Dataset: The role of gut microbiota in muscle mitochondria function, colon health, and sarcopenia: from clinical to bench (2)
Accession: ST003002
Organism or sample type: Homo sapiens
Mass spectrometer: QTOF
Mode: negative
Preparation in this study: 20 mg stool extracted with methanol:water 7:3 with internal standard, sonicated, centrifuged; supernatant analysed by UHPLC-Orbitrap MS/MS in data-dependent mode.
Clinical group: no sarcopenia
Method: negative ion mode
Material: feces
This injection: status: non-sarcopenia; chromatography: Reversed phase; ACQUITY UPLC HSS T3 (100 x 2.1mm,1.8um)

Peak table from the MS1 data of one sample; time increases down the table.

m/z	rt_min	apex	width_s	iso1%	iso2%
227.201	9.68	5.3e2	19	-	-
174.967	9.69	3.0e2	9	-	-
249.963	9.72	3.8e2	4	-	-
379.314	9.73	3.9e2	2	-	-
620.285	9.73	2.8e2	3	-	-
515.207	9.73	3.7e2	3	-	-
460.266	9.74	9.0e2	4	-	-
457.292	9.74	5.5e2	4	-	-
433.247	9.74	4.7e2	3	-	-
403.280	9.75	6.9e2	3	-	-
983.990	9.78	3.4e2	5	-	-
82.954	9.78	2.9e2	7	-	-
361.237	9.79	3.6e2	2	-	-
119.947	9.79	3.0e2	5	-	-
101.002	9.80	3.3e2	2	-	-
612.893	9.80	2.9e2	5	-	-
59.015	9.81	4.8e2	4	-	-
381.260	9.83	1.2e3	6	23	-
256.845	9.83	3.5e2	4	-	-
359.214	9.83	3.4e2	3	-	-
160.937	9.83	2.4e2	4	-	-
101.925	9.84	3.6e2	27	-	-
621.505	9.85	9.3e2	3	44	-
435.232	9.85	5.7e2	4	-	-
174.966	9.85	2.4e2	7	-	-
357.216	9.86	8.2e2	5	-	-
97.931	9.86	6.0e2	132	-	-
439.175	9.86	4.3e2	4	-	-
100.926	9.87	1.3e3	161	-	-
103.977	9.87	6.8e2	51	-	-
118.926	9.93	1.3e3	60	-	-
373.273	9.93	6.2e2	3	-	-
382.294	9.93	4.0e2	2	-	-
786.838	9.93	2.6e2	6	-	-
119.947	9.97	3.0e2	8	-	-
612.893	9.98	2.7e2	7	-	-
249.963	10.00	3.1e2	3	-	-
361.238	10.01	5.7e2	4	-	-
101.002	10.02	4.6e2	10	-	-
59.015	10.02	4.1e2	15	-	-
199.850	10.02	4.0e2	28	-	-
253.793	10.03	6.6e2	24	-	-
786.838	10.03	3.1e2	4	-	-
160.936	10.03	3.0e2	4	-	-
255.791	10.05	3.7e2	22	-	-
227.201	10.06	6.8e2	19	-	-
256.845	10.08	3.9e2	32	-	-
379.245	10.08	3.7e2	2	-	-
197.962	10.09	5.2e2	115	-	-
311.168	10.11	3.7e2	10	-	-
249.963	10.11	2.5e2	6	-	-
101.925	10.12	3.6e2	16	-	-
158.909	10.12	3.2e2	4	-	-
174.966	10.12	3.0e2	8	-	-
768.861	10.15	4.5e2	268	-	-
251.200	10.20	9.6e2	4	-	-
439.245	10.21	3.4e2	3	-	-
612.893	10.22	3.5e2	4	-	-
212.910	10.23	4.9e2	97	-	-
216.853	10.26	1.2e3	50	25	-
249.962	10.26	3.7e2	5	-	-
241.216	10.27	3.6e2	12	-	-
235.820	10.27	2.7e2	13	-	-
786.838	10.37	3.2e2	7	-	-
138.891	10.41	3.8e2	5	-	-
983.989	10.43	3.9e2	104	-	-
174.967	10.52	3.1e2	7	-	-
217.853	10.52	2.9e2	3	-	-
413.289	10.54	4.3e2	3	-	-
158.907	10.54	3.9e2	4	-	-
786.837	10.54	2.6e2	2	-	-
114.990	10.55	3.9e2	11	-	-
389.246	10.56	7.8e2	4	-	-
235.820	10.57	3.3e2	7	-	-
284.267	10.60	5.0e2	12	-	-
612.893	10.62	3.6e2	22	-	-
227.201	10.62	1.0e3	3	-	-
253.793	10.62	8.9e2	8	-	-
255.791	10.63	7.1e2	8	-	-
786.838	10.68	3.4e2	19	-	-
481.297	10.69	3.6e2	3	-	-
197.962	10.69	3.1e2	7	-	-
114.990	10.71	3.1e2	5	-	-
599.365	10.72	6.0e2	13	-	-
235.819	10.75	2.9e2	6	-	-
327.231	10.76	9.6e2	3	-	-
253.216	10.81	6.7e2	3	-	-
697.359	10.83	3.8e2	6	-	-
481.296	10.83	3.0e2	3	-	-
156.944	10.86	3.6e2	26	-	-
311.168	10.86	6.7e2	32	-	-
365.246	10.86	4.6e2	2	-	-
255.791	10.88	5.5e2	9	-	-
303.232	10.91	5.7e2	3	-	-
159.919	10.91	3.4e2	10	-	-
455.351	10.94	6.4e2	3	-	-
161.880	10.95	3.5e2	4	-	-
199.850	10.97	5.0e2	70	-	-
114.990	10.97	3.9e2	13	-	-
236.816	10.98	7.5e2	16	-	-
500.912	11.01	5.5e2	138	-	-
365.245	11.04	8.5e2	3	-	-
258.864	11.05	4.9e2	48	-	-
455.209	11.05	4.8e2	2	-	-
429.192	11.05	4.6e2	2	-	-
156.944	11.06	8.0e2	4	-	-
555.134	11.06	3.8e2	2	-	-
84.939	11.06	3.5e2	2	-	-
341.211	11.06	1.0e3	3	-	-
786.839	11.07	3.2e2	8	-	-
628.870	11.08	2.5e2	5	-	-
162.913	11.10	6.5e2	38	-	-
146.966	11.11	3.7e2	6	-	-
481.297	11.12	6.5e2	22	-	-
114.990	11.12	3.1e2	4	-	-
113.926	11.13	3.9e2	23	-	-
174.967	11.14	3.3e2	13	-	-
520.908	11.24	8.7e2	144	-	-
253.793	11.24	5.7e2	17	-	-
255.790	11.25	3.9e2	5	-	-
339.199	11.36	3.9e2	23	-	-
195.811	11.37	3.9e2	6	-	-
466.306	11.37	3.0e2	13	-	-
325.183	11.38	7.6e2	22	-	-
204.970	11.38	5.8e2	60	-	-
465.303	11.40	8.9e2	23	-	-
529.866	11.40	6.0e2	169	-	-
197.807	11.40	3.8e2	11	-	-
770.861	11.41	4.4e2	176	-	-
162.914	11.44	3.9e2	9	-	-
499.915	11.45	6.3e2	150	-	-
153.868	11.45	3.1e2	6	-	-
155.865	11.47	3.2e2	5	-	-
235.820	11.48	3.5e2	3	-	-
216.852	11.48	3.2e2	6	-	-
60.988	11.49	5.0e2	53	-	-
199.851	11.49	4.0e2	6	-	-
248.904	11.50	4.4e2	3	-	-
103.977	11.50	2.6e2	4	-	-
393.892	11.53	1.3e3	186	-	-
650.865	11.55	5.7e2	147	-	-
343.226	11.56	8.0e2	4	-	-
79.958	11.57	2.9e2	5	-	-
197.962	11.59	3.0e2	11	-	-
786.839	11.61	3.0e2	17	-	-
110.984	11.62	1.1e3	106	-	-
955.966	11.62	2.7e2	5	-	-
226.977	11.65	7.3e2	89	-	-
1036.991	11.70	7.6e2	165	-	-
282.251	11.71	4.6e2	12	-	-
190.944	11.71	3.8e2	9	-	-
258.864	11.72	4.4e2	9	-	-
160.938	11.72	3.5e2	20	-	-
162.913	11.72	3.0e2	4	-	-
156.944	11.73	5.4e2	36	-	-
103.977	11.73	3.7e2	7	-	-
236.816	11.73	3.6e2	7	-	-
364.938	11.74	7.5e2	92	-	-
97.932	11.74	2.7e2	5	-	-
786.837	11.75	2.8e2	4	-	-
514.891	11.78	1.1e3	178	-	-
299.906	11.78	2.5e2	4	-	-
469.911	11.80	3.1e2	11	-	-
955.967	11.82	2.6e2	4	-	-
393.276	11.85	3.4e2	2	-	-
786.839	11.86	2.8e2	14	-	-
79.958	11.89	2.5e2	7	-	-
612.893	11.89	4.1e2	87	-	-
628.871	11.89	2.7e2	4	-	-
268.953	11.94	9.5e2	134	-	-
311.168	11.94	2.9e2	3	-	-
634.888	11.94	6.0e2	96	-	-
190.944	11.98	3.0e2	3	-	-
469.911	11.98	2.6e2	3	-	-
249.963	11.99	4.3e2	90	-	-
114.990	12.02	4.4e2	45	-	-
284.931	12.04	6.8e2	96	-	-
212.911	12.05	3.2e2	2	-	-
243.916	12.06	6.1e2	2	-	-
201.906	12.07	1.3e3	2	-	-
156.944	12.07	9.2e2	3	-	-
197.962	12.07	8.4e2	5	-	-
97.931	12.07	7.2e2	3	-	-
119.947	12.07	6.3e2	2	-	-
79.958	12.07	5.1e2	7	-	-
103.977	12.08	9.7e2	3	-	-
485.281	12.08	7.4e2	4	-	-
198.931	12.09	5.0e2	2	-	-
281.248	12.10	1.3e3	4	-	-
509.287	12.10	9.9e2	4	-	-
363.250	12.10	6.2e2	2	-	-
181.072	12.10	5.8e2	12	-	-
255.232	12.10	5.6e2	5	-	-
101.002	12.11	1.2e3	4	-	-
467.276	12.11	1.2e3	4	31	-
635.450	12.11	3.7e2	2	-	-
381.007	12.12	1.2e3	3	-	-
441.016	12.14	1.3e3	3	-	-
201.957	12.14	7.6e2	3	-	-
538.995	12.14	5.4e2	6	-	-
157.035	12.14	1.3e3	3	-	-
599.004	12.14	8.6e2	3	-	-
428.963	12.14	3.8e2	6	-	-
674.990	12.15	1.2e3	3	-	-
334.974	12.15	6.3e2	9	-	-
352.942	12.15	4.8e2	9	-	-
756.992	12.15	4.8e2	2	-	-
832.979	12.15	4.0e2	2	-	-
412.985	12.15	3.9e2	6	-	-
774.967	12.15	3.5e2	2	-	-
202.987	12.15	3.4e2	6	-	-
618.974	12.15	2.7e2	3	-	-
536.972	12.16	1.1e3	4	-	-
694.960	12.16	5.8e2	2	-	-
772.971	12.17	1.2e3	3	-	-
708.940	12.17	1.1e3	3	-	-
848.955	12.17	8.7e2	3	-	-
174.993	12.17	7.4e2	8	-	-
632.954	12.17	7.2e2	5	-	-
377.966	12.17	7.1e2	10	-	-
554.945	12.17	6.9e2	4	-	-
710.936	12.17	6.1e2	3	-	-
131.973	12.17	5.8e2	7	-	-
930.959	12.17	5.4e2	2	-	-
396.957	12.17	4.5e2	4	-	-
792.941	12.17	3.6e2	2	-	-
982.901	12.17	2.9e2	2	-	-
175.962	12.18	8.9e2	6	-	-
790.944	12.18	8.3e2	3	-	-
414.929	12.18	8.2e2	4	-	-
386.892	12.18	5.6e2	6	-	-
650.932	12.18	5.5e2	4	-	-
568.926	12.18	5.4e2	5	-	-
570.921	12.18	5.1e2	4	-	-
129.024	12.18	4.6e2	5	-	-
652.924	12.18	3.9e2	4	-	-
649.201	12.18	2.6e2	2	-	-
474.967	12.19	9.5e2	6	-	-
413.912	12.19	6.2e2	7	-	-
388.888	12.19	5.4e2	6	-	-
634.952	12.19	3.8e2	4	-	-
476.962	12.19	3.6e2	6	-	-
588.893	12.19	3.2e2	2	-	-
368.922	12.19	8.5e2	7	-	-
156.982	12.19	8.1e2	8	-	-
370.919	12.19	7.0e2	6	-	-
238.969	12.19	6.9e2	7	-	-
510.905	12.19	2.9e2	2	-	-
212.927	12.20	9.2e2	9	-	-
177.957	12.20	3.8e2	5	-	-
270.974	12.21	8.7e2	12	-	-
415.907	12.21	5.0e2	6	-	-
316.978	12.21	4.1e2	9	-	-
221.025	12.21	2.8e2	6	-	-
237.950	12.22	1.2e3	8	-	-
274.918	12.22	6.8e2	11	-	-
372.885	12.22	5.7e2	11	-	-
204.000	12.23	9.0e2	11	-	-
176.985	12.23	7.5e2	14	-	-
216.923	12.23	4.7e2	4	-	-
381.957	12.23	4.6e2	8	-	-
263.035	12.23	2.9e2	4	-	-
379.961	12.24	7.3e2	9	-	-
231.978	12.24	4.9e2	8	-	-
239.945	12.24	4.2e2	7	-	-
370.890	12.24	3.8e2	7	-	-
352.917	12.24	7.6e2	10	-	-
190.979	12.24	4.0e2	7	-	-
255.232	12.24	3.1e2	10	-	-
119.037	12.24	2.6e2	3	-	-
361.988	12.25	6.7e2	9	-	-
61.989	12.26	1.1e3	7	-	-
350.947	12.26	4.6e2	12	-	-
143.991	12.26	3.6e2	4	-	-
188.883	12.27	5.7e2	8	-	-
103.977	12.27	5.4e2	7	-	-
981.015	12.27	4.5e2	18	-	-
346.011	12.27	3.3e2	5	-	-
101.002	12.27	3.3e2	9	-	-
214.896	12.28	5.2e2	10	-	-
242.919	12.28	4.2e2	3	-	-
197.962	12.28	4.1e2	3	-	-
194.956	12.29	9.9e2	9	-	-
212.902	12.29	6.5e2	8	-	-
213.905	12.29	5.9e2	6	-	-
215.901	12.29	4.7e2	8	-	-
146.966	12.30	1.3e3	6	-	-
240.924	12.30	1.0e3	4	-	-
127.873	12.30	5.5e2	10	-	-
276.930	12.30	5.1e2	7	-	-
129.871	12.30	4.9e2	8	-	-
186.886	12.31	5.5e2	7	-	-
206.975	12.32	3.8e2	4	-	-
160.936	12.32	3.6e2	4	-	-
170.833	12.32	3.5e2	3	-	-
148.968	12.33	5.1e2	8	-	-
141.937	12.33	4.5e2	4	-	-
216.880	12.34	9.9e2	3	-	-
189.861	12.34	9.7e2	4	-	-
218.876	12.34	6.5e2	3	-	-
179.910	12.34	3.7e2	2	-	-
172.830	12.34	3.5e2	3	-	-
232.871	12.34	3.2e2	12	-	-
193.854	12.34	3.2e2	2	-	-
363.941	12.34	2.8e2	9	-	-
145.865	12.34	1.2e3	3	-	-
191.858	12.34	1.1e3	4	-	-
147.861	12.34	6.2e2	5	-	-
172.882	12.34	6.2e2	14	-	-
168.834	12.34	4.7e2	4	-	-
150.938	12.34	4.6e2	8	-	-
166.835	12.35	8.6e2	5	-	-
132.868	12.35	4.6e2	10	-	-
168.913	12.36	1.1e3	6	-	-
170.910	12.36	6.4e2	6	-	-
94.981	12.36	6.3e2	3	-	-
201.834	12.36	4.6e2	8	-	-
217.854	12.36	4.1e2	4	-	-
190.853	12.37	1.1e3	4	-	-
955.969	12.37	7.9e2	6	-	-
144.870	12.37	5.6e2	3	-	-
92.929	12.37	5.3e2	7	-	-
182.930	12.37	4.5e2	7	-	-
193.816	12.38	1.2e3	5	-	-
171.889	12.38	7.1e2	5	-	-
173.886	12.38	5.9e2	3	-	-
198.808	12.38	5.1e2	23	-	-
223.847	12.38	5.0e2	6	-	-
161.843	12.38	4.1e2	4	-	-
192.849	12.38	3.6e2	3	-	-
250.873	12.38	2.9e2	2	-	-
216.854	12.38	9.0e2	6	-	-
97.932	12.38	7.7e2	14	-	-
217.870	12.38	4.6e2	3	-	-
279.768	12.38	2.8e2	4	-	-
163.840	12.38	2.8e2	5	-	-
241.793	12.39	8.0e2	12	-	-
208.825	12.39	4.3e2	7	-	-
200.905	12.39	3.0e2	5	-	-
115.921	12.40	5.2e2	16	-	-
243.790	12.40	5.1e2	10	-	-
253.846	12.40	4.7e2	8	-	-
198.907	12.41	1.0e3	17	-	-
256.845	12.41	4.4e2	3	-	-
157.863	12.41	3.8e2	13	-	-
245.895	12.42	1.2e3	5	-	-
222.952	12.42	1.2e3	15	-	-
199.902	12.42	3.1e2	2	-	-
294.853	12.42	3.0e2	4	-	-
280.867	12.43	3.8e2	6	-	-
277.891	12.43	3.0e2	3	-	-
179.910	12.44	4.3e2	5	-	-
161.915	12.44	3.6e2	10	-	-
259.816	12.45	9.5e2	12	-	-
218.874	12.45	4.3e2	6	-	-
177.913	12.46	8.2e2	8	-	-
118.901	12.46	2.6e2	3	-	-
59.015	12.47	4.2e2	5	-	-
141.937	12.47	3.8e2	6	-	-
173.013	12.47	3.3e2	2	-	-
206.975	12.47	3.1e2	4	-	-
195.933	12.48	1.1e3	19	-	-
148.968	12.50	3.3e2	14	-	-
200.905	12.50	3.3e2	9	-	-
170.911	12.51	3.4e2	2	-	-
201.905	12.51	3.4e2	7	-	-
201.889	12.52	2.8e2	5	-	-
141.017	12.54	5.1e2	14	-	-
119.947	12.55	4.3e2	23	-	-
146.966	12.57	1.2e3	16	-	-
981.015	12.57	2.9e2	10	-	-
217.865	12.58	3.6e2	7	-	-
177.845	12.58	7.9e2	11	-	-
179.841	12.59	7.9e2	11	-	-
189.860	12.59	3.6e2	5	-	-
181.839	12.59	3.3e2	9	-	-
170.911	12.59	2.8e2	5	-	-
184.885	12.60	4.5e2	8	-	-
92.929	12.60	3.2e2	4	-	-
223.848	12.61	7.1e2	10	-	-
154.908	12.62	2.8e2	4	-	-
157.863	12.63	2.8e2	2	-	-
201.890	12.63	2.5e2	3	-	-
125.874	12.64	8.3e2	12	-	-
122.894	12.64	5.1e2	9	-	-
196.811	12.65	4.1e2	20	-	-
257.924	12.66	5.4e2	26	-	-
181.937	12.66	3.7e2	16	-	-
178.961	12.68	5.6e2	5	-	-
265.918	12.68	3.1e2	3	-	-
113.989	12.68	3.1e2	23	-	-
272.828	12.68	4.2e2	18	-	-
216.856	12.68	3.4e2	2	-	-
87.926	12.69	4.6e2	30	-	-
295.737	12.69	2.6e2	5	-	-
115.921	12.70	4.9e2	9	-	-
143.915	12.70	4.2e2	5	-	-
336.857	12.71	6.8e2	20	-	-
276.918	12.71	2.8e2	7	-	-
196.886	12.72	7.2e2	9	-	-
